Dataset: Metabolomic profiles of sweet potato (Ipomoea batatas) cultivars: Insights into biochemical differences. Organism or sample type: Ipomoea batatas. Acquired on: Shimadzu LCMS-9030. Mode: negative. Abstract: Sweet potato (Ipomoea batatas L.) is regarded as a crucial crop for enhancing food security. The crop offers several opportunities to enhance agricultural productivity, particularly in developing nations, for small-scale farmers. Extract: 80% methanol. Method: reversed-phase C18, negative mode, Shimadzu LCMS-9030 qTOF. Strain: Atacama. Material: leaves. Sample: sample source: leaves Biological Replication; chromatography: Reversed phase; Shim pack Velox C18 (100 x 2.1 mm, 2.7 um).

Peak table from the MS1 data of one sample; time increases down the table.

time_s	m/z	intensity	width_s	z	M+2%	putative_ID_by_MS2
31	262.9302	6.4e3	2	-	-
31	386.9397	6.6e4	2	-	-
31	388.9383	3.4e4	2	1	19
31	387.9409	3.0e4	2	-	-
31	472.9253	2.7e4	2	-	-
31	474.9241	2.1e4	2	1	27
31	540.9028	7.2e3	2	-	-
31	586.9057	5.3e3	2	-	-
31	541.9042	4.9e3	2	-	-
31	514.9042	4.3e3	2	-	-
31	500.9204	1.8e4	2	-	-
31	426.9213	1.7e4	2	-	-
31	473.9266	1.5e4	2	-	-
31	502.9194	1.3e4	2	1	33
31	428.9199	1.2e4	2	1	26
31	427.9222	1.0e4	2	-	-
31	501.9216	9.9e3	2	-	-
31	542.9027	6.6e3	2	1	33
31	588.9056	5.2e3	1	1	33
31	512.9053	4.6e3	2	-	-
32	358.9447	8.1e3	2	-	-
32	360.9432	4.2e3	2	-	-
32	558.8856	5.8e3	1	1	30
32	556.8867	5.7e3	1	-	-
32	244.9639	1.6e4	3	-	-
32	442.9064	6.1e3	1	-	-
32	557.8871	4.2e3	1	-	-
33	272.9589	1.3e5	3	1	34
33	554.8628	7.6e3	1	1	92
33	246.9621	6.0e3	3	1	10
33	245.9652	5.5e3	3	-	-
33	158.9782	3.1e4	3	1	17
33	440.8819	1.6e4	1	1	47
33	424.9083	8.4e3	1	1	-
33	114.9883	5.6e3	4	1	16
33	508.8704	4.6e3	1	1	67
33	242.9397	9.3e3	1	1	27
33	226.9658	8.9e3	1	1	23
33	310.9277	4.8e3	1	1	27
33	326.9013	6.7e3	1	1	31
33	394.8890	6.1e3	1	1	40
33	410.8630	5.6e3	1	1	43
34	128.9592	4.5e3	2	-	-
35	461.1518	1.4e4	3	1	5	C16H29O15-
35	471.0764	7.1e3	2	1	17
35	387.1149	5.0e4	2	1	4
35	341.1092	2.2e4	2	1	5
35	179.0558	3.7e4	8	1	-
35	225.0616	2.0e4	9	1	3
36	161.0452	1.1e4	8	1	-
36	215.0327	1.9e4	6	1	37
36	292.0078	1.2e4	3	1	9
36	276.0338	1.2e4	2	1	-
36	451.1229	6.7e3	5	-	-
36	421.0758	3.4e4	2	1	12	C17H18NaO11-
36	405.1034	3.0e4	2	1	4
36	371.1199	2.6e4	3	1	5
36	377.0860	4.5e4	5	-	-
36	379.0837	1.8e4	4	1	4
36	478.1422	5.8e3	4	1	-
36	242.0517	4.6e3	6	-	-
37	533.1732	1.5e5	3	1	6
37	607.2098	8.3e3	3	1	11
37	404.1051	4.6e4	4	-	-
37	191.0562	2.2e5	7	1	2
37	165.0402	6.8e3	5	1	-
37	378.0895	6.7e3	6	-	-
37	363.0340	4.3e3	3	1	-
38	383.1199	6.4e4	4	1	-	C14H23O12-
38	207.0509	2.2e4	6	1	-
38	115.0033	5.7e3	7	-	-
38	549.1683	4.3e3	3	1	-
38	133.0139	4.1e4	7	1	-
38	527.1392	1.9e4	4	1	7
39	453.1039	6.4e3	5	1	-
39	185.0219	1.4e4	8	-	-
39	391.1059	6.1e3	3	1	-
39	421.0399	4.9e3	14	-	-
39	333.0617	5.0e3	5	1	-
40	317.0550	9.1e3	22	-	-
40	181.0715	4.3e3	8	-	-
40	111.0083	3.2e4	9	-	-
41	191.0197	2.1e5	13	1	3
41	173.0089	1.2e4	11	1	-
43	129.0189	4.4e3	12	-	-
43	203.0196	7.6e3	13	1	-
43	556.9292	4.2e3	7	1	26
44	421.0031	2.8e4	7	1	11
44	458.9591	9.9e3	7	1	-
44	405.0270	1.3e4	7	1	-
44	442.9817	7.6e3	8	1	25
46	205.0352	4.8e3	14	1	-
47	439.0786	1.2e4	16	1	-
48	431.1048	8.2e3	17	1	-
51	369.0831	1.3e4	12	1	-	C16H17O10-
52	461.1520	5.2e3	14	-	-
55	359.0988	6.4e3	9	-	-
58	371.0986	9.0e3	14	-	-	C16H19O10-
58	331.0673	6.6e3	7	1	-
59	159.0296	8.3e3	9	1	-
63	429.0893	6.3e3	14	-	-
68	273.0022	4.4e3	15	-	-
74	302.0602	4.5e3	17	-	-
74	341.0875	4.4e3	15	-	-
75	301.0568	3.0e4	18	-	-	C12H13O9-
76	503.1416	4.9e3	13	-	-
80	433.0994	6.6e3	13	-	-
82	218.1034	4.7e3	10	-	-
87	745.1449	5.7e3	14	-	-
87	369.0832	2.1e4	18	-	-	C16H17O10-
89	707.1843	6.0e4	12	1	11	C32H35O18-
89	723.1792	6.5e3	11	1	-
90	729.1661	2.4e4	14	1	14	C32H34NaO18-
90	376.0735	5.5e3	19	-	-
90	760.0962	4.2e3	14	-	-
90	354.0916	9.3e4	16	1	-
90	451.0575	1.1e4	17	-	-
91	353.0883	4.2e5	18	-	-	C16H17O9-
91	375.0701	2.8e4	20	-	-
92	365.0187	3.9e4	12	1	10
92	453.0133	6.6e3	18	-	-
92	178.9938	4.6e3	13	-	-
101	373.0336	4.9e3	7	1	41
103	341.0882	1.9e4	13	1	5
104	365.0014	5.4e3	6	-	-
107	285.0618	8.4e3	13	-	-
109	137.0240	1.4e4	10	1	-
115	311.0774	3.4e4	14	-	-	C14H15O8-
115	312.0808	5.6e3	13	-	-
116	379.0650	5.9e3	13	-	-
118	503.1414	4.4e3	24	-	-
130	339.0723	1.1e4	14	-	-
135	375.0701	4.8e3	16	1	-
135	354.0915	1.1e4	15	1	-
136	353.0881	6.0e4	15	-	-	C16H17O9-
139	403.1612	5.4e3	20	-	-
141	370.0864	7.6e3	14	-	-
141	437.0705	6.2e3	20	1	-	C17H18NaO12-
142	285.0439	6.0e3	13	-	-
142	369.0830	3.8e4	19	-	-	C16H17O10-
142	207.0509	8.1e3	18	-	-
145	299.0774	4.8e3	13	-	-
161	126.9046	4.5e3	129	-	-
168	343.1035	7.4e3	14	1	-
169	417.1043	1.3e4	14	1	-
172	341.0881	1.8e4	12	-	-
175	247.0222	4.6e3	7	1	-
175	135.0100	4.5e3	2	-	-
176	411.9892	1.4e4	7	1	6
176	179.0349	2.0e5	14	1	-
176	135.0447	3.1e4	14	1	-
176	359.0775	9.1e3	8	1	-
176	367.0639	9.0e3	7	1	-
180	586.0426	7.1e3	11	1	12
190	761.1006	6.0e3	17	1	-
191	729.1664	6.8e4	19	-	-	C32H34NaO18-
191	731.1716	7.2e3	19	-	-
192	191.0559	3.8e4	20	1	3
192	191.0153	9.6e3	20	-	-
192	173.0452	8.0e3	17	1	-
192	354.0916	1.3e5	20	1	-
192	760.0960	1.2e4	16	-	-
192	707.1845	5.2e5	14	1	11	C32H35O18-
193	451.0601	1.7e4	17	-	-
193	353.0883	5.1e5	23	-	-
193	730.1697	2.5e4	19	-	-
193	745.1377	4.8e3	19	-	-
193	705.1688	4.4e3	14	-	-
193	728.1763	5.7e3	11	-	-
194	749.1559	4.4e3	15	1	-
194	727.1740	1.4e4	11	-	-	C31H35O20-
196	435.0703	9.1e3	21	1	-
196	453.0130	4.5e3	22	-	-
199	375.0702	1.3e4	27	-	-	C16H16NaO9-
199	421.0757	1.5e4	27	1	-	C17H18NaO11-
200	465.0174	4.4e3	13	-	-
201	329.0915	4.5e3	8	-	-
201	531.1154	5.4e3	6	-	-	C25H23O13-
203	399.0964	4.3e3	6	-	-
205	443.1929	1.4e4	4	1	5
205	695.1841	4.5e3	4	-	-
205	342.0922	4.8e3	4	-	-
206	341.0888	2.9e4	4	-	-
206	472.1010	4.3e3	4	-	-
207	471.0974	1.7e4	4	-	-
207	543.0458	6.9e3	4	1	14
208	363.0758	5.8e3	5	1	-
209	369.0831	1.4e4	5	1	-
209	327.0523	1.1e4	4	-	-
209	635.1381	4.9e3	3	1	-
209	305.0704	3.3e5	6	1	8
209	633.1305	1.4e4	3	1	-
210	891.2217	5.2e3	4	-	-
210	837.1933	4.1e4	4	1	27
210	931.2201	8.6e3	4	1	-
211	909.2321	8.4e3	4	1	18
211	625.1421	2.1e4	5	1	10
211	659.1664	1.1e4	6	1	14
211	681.1488	6.9e3	4	1	24
211	836.1843	5.0e3	8	-	-
212	979.2381	7.9e3	3	1	21
212	730.1697	5.3e3	4	1	-
212	951.2433	5.3e3	4	1	-
212	375.0701	9.9e3	5	1	-
212	707.1844	9.1e4	4	1	11	C32H35O18-
212	729.1664	1.4e4	4	-	-	C32H34NaO18-
213	353.0883	3.8e5	5	1	4
213	191.0559	2.3e4	5	1	-
213	191.0135	7.7e3	5	1	-
213	451.0617	5.1e3	5	1	-
213	421.0757	4.6e3	6	1	-
214	711.1579	2.1e4	4	-	-
214	663.1402	1.1e4	4	1	-
214	515.1381	4.3e3	3	1	-
214	313.0719	6.7e3	5	-	-	C17H13O6-
214	382.1146	5.5e3	4	-	-
215	712.1614	7.9e3	4	-	-
215	223.0283	4.8e3	7	2	-
215	465.1444	1.1e4	6	1	-
215	406.1661	4.5e3	4	1	-
215	292.0828	1.3e4	7	1	-
215	885.2113	8.1e3	6	1	-
215	337.0934	4.6e3	5	1	-
216	273.0076	1.1e4	5	1	-
216	547.1103	8.1e3	6	-	-
217	323.0410	7.2e3	4	1	-
217	873.2143	6.3e3	4	1	32
218	531.1153	2.2e5	10	1	15	C25H23O13-
218	705.1685	5.4e3	13	1	-
218	383.0989	4.7e3	6	-	-
218	870.2189	4.7e3	12	1	18
218	341.0908	1.5e4	5	1	10
218	239.0595	1.0e4	4	1	8
218	769.2058	4.3e3	4	1	-
218	641.1159	4.2e3	6	1	-
219	487.1258	8.9e3	4	1	10	C24H23O11-
219	455.1542	6.8e3	4	1	-	C19H28NaO11-
219	643.0447	6.3e3	5	1	23
219	387.1665	1.8e5	4	1	4	C18H27O9-
220	771.1904	1.4e4	7	1	-
220	869.2155	1.1e4	13	-	-
221	371.0986	1.5e4	4	1	6
221	371.0781	1.7e4	4	1	-	C19H15O8-
221	595.0775	1.1e4	6	1	-	C21H14F3N8O10-
221	553.0983	7.7e3	7	1	18	C25H22NaO13-
222	367.1039	2.9e4	4	1	-	C17H19O9-
222	676.1470	5.6e3	6	-	-
222	369.0830	5.3e3	5	1	-
222	469.0817	7.8e3	5	1	-
222	563.1410	4.9e3	7	1	-
222	993.2540	5.1e3	3	1	-
222	365.0520	4.7e3	5	1	-
222	521.1307	4.6e3	5	1	-
223	385.1146	8.2e3	4	1	-
223	625.1423	1.9e5	4	1	8
223	998.2179	4.4e3	7	-	-
223	563.2355	8.4e3	4	1	-
223	161.0817	6.5e3	4	1	-
223	820.1894	5.6e3	5	-	-
223	337.0932	4.9e3	4	1	-
223	203.0925	4.3e3	4	-	-
223	661.1192	5.8e3	4	-	-
224	431.1929	2.0e4	4	1	-
224	711.1467	9.0e3	5	-	-	C30H31O20-
224	547.1438	4.8e3	6	-	-
224	526.1229	4.7e3	3	2	-
224	485.1307	4.2e3	3	1	-
225	545.1312	4.3e3	4	-	-
225	493.0997	7.9e3	7	-	-
225	561.1259	6.7e3	10	1	-
225	709.1428	5.6e3	6	-	-
225	433.1063	5.9e3	3	-	-
225	305.1067	4.7e3	3	1	-
225	514.1137	4.2e3	4	2	-
225	395.1928	3.3e4	3	1	4
225	663.1760	7.9e3	2	1	50
225	463.0890	5.7e3	3	1	-
225	393.0387	4.7e3	3	1	40
225	449.1097	4.6e3	2	1	-
225	439.1249	4.4e3	3	1	-
226	867.2010	1.2e4	11	1	-
226	487.1255	8.3e3	3	-	-
226	677.1720	7.5e3	5	-	-	C31H33O17-
226	297.0652	1.0e4	3	1	7
226	427.1826	4.2e3	3	1	-
226	821.1958	4.7e3	5	-	-
226	537.1025	1.3e4	3	1	-	C25H22NaO12-
227	821.2326	1.2e4	3	1	-
227	873.1908	4.6e3	4	1	22
227	627.0496	1.4e4	6	1	24
227	805.2038	9.5e3	4	1	21
227	515.6519	5.6e3	9	-	-
228	515.1208	7.0e5	12	1	11	C25H23O12-
228	515.7110	5.9e3	9	-	-
228	515.4144	5.1e3	8	-	-
228	515.5699	5.0e3	8	2	-
228	515.4856	4.8e3	9	-	-
228	898.1246	1.3e4	4	1	-
228	557.0616	1.1e4	5	1	12	C22H21O15S-
228	515.7619	5.5e3	8	-	-
228	515.9660	4.3e3	9	2	-
228	515.6825	4.4e3	4	3	-
229	897.1213	2.9e4	4	-	-
229	957.2492	1.1e4	4	1	20
229	353.0128	7.8e3	3	-	-
229	597.1025	1.5e4	10	-	-
229	516.0463	4.3e3	8	-	-
229	353.0883	4.6e4	6	1	4
229	613.0942	2.5e4	9	1	10
229	380.9927	1.0e4	6	1	9
229	191.0560	8.7e3	6	1	-
230	955.2358	1.6e4	4	1	-
230	515.7328	5.0e3	4	-	-
230	515.8092	5.2e3	7	-	-
230	439.1076	9.8e3	4	-	-
230	441.1242	7.1e3	5	-	-
230	483.0072	4.7e3	5	-	-
230	837.1936	8.2e3	5	1	22
231	575.1420	4.2e3	4	1	-
231	693.1476	8.4e4	8	1	12	C34H29O16-
231	509.1344	3.0e4	9	1	12
231	598.1062	4.4e3	10	-	-
231	321.0652	1.7e4	4	-	-
231	887.2062	1.4e4	3	1	20
231	811.1913	4.9e3	4	1	-
231	535.1107	6.1e3	4	1	-
232	979.2173	1.5e4	4	1	22
232	371.0778	3.1e4	4	1	5
232	609.1471	2.7e4	5	1	9
232	407.0546	5.8e3	4	1	40
232	463.0891	1.1e5	5	1	5
233	367.1072	1.4e4	5	1	-
233	927.1869	6.8e3	3	1	20
233	777.1726	6.4e3	3	1	-
233	627.1977	6.2e3	7	1	-
233	304.9798	1.5e4	5	-	-	C10H9O7S2-
233	921.2151	1.9e4	4	1	-
233	821.1083	4.8e3	4	1	27
233	405.0868	2.1e4	5	1	9
233	839.2053	4.2e3	5	1	-
234	323.0809	1.5e4	4	-	-
234	353.0101	1.0e4	2	-	-
234	923.2176	4.2e3	4	1	-
234	549.0896	1.6e4	5	1	25	Quercetin 3-O-malonylglucoside, C24H22O15 [M-H]-
234	965.2775	6.9e3	5	1	-
234	809.1777	6.6e3	4	1	-
234	505.0998	3.5e4	5	1	8
234	473.1098	4.4e3	5	1	-
235	607.1317	3.2e4	4	1	-	C27H27O16-
235	953.2206	3.1e4	3	1	-
235	841.2230	4.7e3	3	1	-
235	967.2005	1.4e4	3	1	28
235	325.0964	1.0e4	5	1	-
235	437.0918	6.5e4	5	1	13
235	449.1493	1.1e4	7	1	-
235	441.1437	7.5e3	5	1	13
236	502.0515	4.2e3	8	1	-
236	451.0712	1.7e4	4	1	-
236	529.1362	1.2e4	8	1	-
236	503.1214	6.5e3	5	1	-
236	911.1367	9.2e3	4	1	23
237	593.1517	5.1e3	6	1	-
237	542.1314	4.5e3	4	-	-
238	447.0942	2.0e4	5	1	-
238	725.2101	4.6e3	4	1	-
238	527.0509	1.3e4	4	-	-
238	451.1649	1.3e4	4	1	10
238	265.0753	4.4e3	4	1	-
238	649.1577	2.1e4	8	1	12
238	721.1772	5.8e3	4	1	-
238	193.0507	2.9e5	8	-	-
238	194.0539	7.6e4	5	1	-
238	549.1989	3.0e4	5	1	9	C27H33O12-
238	461.1097	1.3e4	5	1	-
238	557.0618	7.9e3	5	1	-
238	477.1049	6.3e3	5	1	-
238	387.1091	1.2e4	5	-	-
238	133.0291	9.2e3	6	-	-
238	161.0241	9.1e3	5	1	-
238	440.0207	5.4e3	5	1	-
238	193.3429	4.4e3	5	1	-
239	864.2128	1.1e4	5	1	-
239	505.2664	5.4e3	4	1	-
239	533.0968	5.1e3	6	1	-
239	263.0961	1.2e4	4	1	-
239	335.0347	5.3e3	5	1	-
239	347.0811	2.4e5	5	1	-
239	707.1633	1.5e4	17	1	-	C35H31O16-
239	134.0021	4.7e3	3	-	-
239	863.2094	2.3e4	6	-	-
239	499.1257	8.2e3	5	-	-	C25H23O11-
239	489.1049	5.6e3	5	1	-
240	317.0702	1.1e4	4	1	10
240	833.1993	4.2e3	5	1	-
240	591.1368	9.6e3	5	1	-	C27H27O15-
240	327.0879	5.8e3	5	-	-
240	483.1517	6.7e3	5	-	-
241	677.1527	7.1e4	5	1	13	3,4,5-tricaffeoylquinic acid, C34H30O15 [M-H]-
241	349.0808	2.0e4	4	-	-
241	691.1330	5.7e3	7	1	-
